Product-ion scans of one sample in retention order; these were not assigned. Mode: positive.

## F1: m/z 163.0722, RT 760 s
83.0495,45
97.9701,50
105.0339,758
106.0362,45
139.9807,69
163.0755,1000

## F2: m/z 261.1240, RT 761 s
105.0360,1000
146.0126,445
151.0796,704
160.9925,500
178.2208,889
189.1102,389
226.9085,481
242.9671,389
250.9477,352

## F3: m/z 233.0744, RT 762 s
105.0335,1000
123.1151,223
124.9430,165
160.9913,165
166.9456,331
179.0023,413
192.9661,165
208.0269,240
209.0659,917
211.9494,281
214.9401,339
215.0316,273
217.9339,207
218.0730,264

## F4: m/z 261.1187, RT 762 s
105.0318,1000
171.9618,386
178.9547,351
179.0036,298
213.0552,579
214.9363,614
219.0541,316
219.0654,491
245.0623,333
256.8997,351

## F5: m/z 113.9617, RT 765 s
90.9473,1000
100.9443,123
108.9622,153
113.9625,638

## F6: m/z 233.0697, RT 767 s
105.0334,1000
106.0350,226
119.9987,132
163.0810,300
179.0022,284
185.1815,163
197.0095,242
207.9841,142
209.0670,221
209.9829,137
215.0219,500
217.9581,190
218.0269,169
218.0711,184

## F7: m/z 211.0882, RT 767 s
105.0337,335
105.0739,49
120.9418,39
149.0600,1000
150.0150,37
150.0644,259
161.9552,31
176.9827,62
182.9438,31
190.9281,37
206.9319,32

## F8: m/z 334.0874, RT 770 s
105.0334,112
149.0596,1000
150.0649,231
160.9910,32

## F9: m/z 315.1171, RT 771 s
105.0330,114
149.0598,1000
150.0636,113

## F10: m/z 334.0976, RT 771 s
105.0333,82
149.0600,1000
150.0637,191
334.0950,91

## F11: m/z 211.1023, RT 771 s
93.0732,41
95.0541,41
105.0051,35
105.0330,400
106.0293,37
149.0593,1000
150.0623,113
186.1075,44

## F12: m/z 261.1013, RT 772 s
84.9614,500
105.0345,452
186.9046,714
205.0057,619
215.0253,1000
215.8031,452
219.9064,547
236.9213,595
237.0070,667
238.8765,428
239.0023,405

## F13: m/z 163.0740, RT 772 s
77.0392,50
95.0451,82
105.0335,240
106.0364,55
119.0491,50
134.9562,79
139.9762,70
142.0234,70
143.9494,58
163.0767,1000

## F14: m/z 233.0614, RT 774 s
105.0318,1000
133.0663,206
155.9804,275
160.9867,336
164.9844,145
166.9376,145
167.9485,145
170.0058,168
173.9985,176
201.0415,237
210.9317,153
214.9880,160
215.0247,336
228.9580,191

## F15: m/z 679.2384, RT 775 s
163.0804,37
337.1048,690
338.1089,245
363.8911,34
364.7797,37
365.1368,1000
366.1404,348
367.1392,90
434.0750,37
479.0886,37
517.5776,80
545.0738,34

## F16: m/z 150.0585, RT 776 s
96.0535,98
104.0097,71
105.0332,1000
106.0388,135
131.9989,95
144.9812,101

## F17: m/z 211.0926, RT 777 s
105.0322,327
106.0378,88
134.9396,38
149.0598,1000
150.0609,143
163.0767,33
186.9563,36
188.9241,30
195.1273,81

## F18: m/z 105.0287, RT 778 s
77.0388,1000
91.9534,643
95.0493,678

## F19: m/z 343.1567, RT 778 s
95.0079,40
105.0332,203
163.0755,1000
164.0786,121
211.0675,32
283.0201,33
295.0571,38

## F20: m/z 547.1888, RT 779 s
149.0668,49
217.9716,32
233.0780,133
337.0555,38
337.1037,1000
338.1086,117
377.0896,33
430.9119,50
470.8249,42
474.0854,31
514.8907,31
516.0399,37
525.9951,36
527.6155,39

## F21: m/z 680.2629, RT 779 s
337.1049,437
338.1084,127
365.1358,1000
366.1371,124
367.1383,57

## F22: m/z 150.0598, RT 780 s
105.0338,1000
106.0388,169
107.0423,74
121.1056,68
131.9288,70
132.0033,135
150.0609,369

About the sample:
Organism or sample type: Homo sapiens
MS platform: maXis
This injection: material: feces
Study: Danone fermentation study
Keywords: fecal, fermentation, fermented foods
